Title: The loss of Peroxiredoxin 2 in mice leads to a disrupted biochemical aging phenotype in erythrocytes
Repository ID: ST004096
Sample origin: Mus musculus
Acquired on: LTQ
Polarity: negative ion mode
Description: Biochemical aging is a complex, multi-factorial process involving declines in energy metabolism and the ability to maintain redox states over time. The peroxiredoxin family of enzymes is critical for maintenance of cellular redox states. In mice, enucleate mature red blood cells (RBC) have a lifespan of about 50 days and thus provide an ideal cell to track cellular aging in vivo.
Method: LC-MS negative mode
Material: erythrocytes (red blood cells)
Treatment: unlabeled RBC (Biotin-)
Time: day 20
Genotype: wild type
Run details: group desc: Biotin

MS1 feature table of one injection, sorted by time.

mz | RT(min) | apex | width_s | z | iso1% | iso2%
273.2 | 7.17 | 1.6e3 | 5 | - | - | -
288.0 | 7.18 | 1.7e3 | 5 | - | - | -
372.2 | 7.18 | 1.4e3 | 13 | - | - | -
106.4 | 7.19 | 1.3e4 | 5 | - | - | -
156.3 | 7.21 | 3.4e3 | 9 | - | - | -
216.4 | 7.21 | 2.7e3 | 6 | - | - | -
350.7 | 7.21 | 1.9e3 | 4 | - | - | -
294.7 | 7.21 | 1.9e3 | 4 | - | - | -
362.9 | 7.21 | 1.7e3 | 3 | - | - | -
216.1 | 7.25 | 1.7e3 | 3 | - | - | -
303.3 | 7.25 | 1.4e3 | 3 | - | - | -
329.7 | 7.26 | 1.3e3 | 3 | - | - | -
272.8 | 7.28 | 1.6e3 | 5 | - | - | -
550.7 | 7.28 | 1.4e3 | 3 | - | - | -
362.8 | 7.28 | 1.4e3 | 5 | - | - | -
329.0 | 7.30 | 2.1e3 | 16 | - | - | -
314.9 | 7.33 | 1.4e3 | 6 | - | - | -
244.6 | 7.36 | 2.5e3 | 5 | - | - | -
302.3 | 7.38 | 1.4e3 | 7 | - | - | -
350.8 | 7.41 | 1.7e3 | 7 | - | - | -
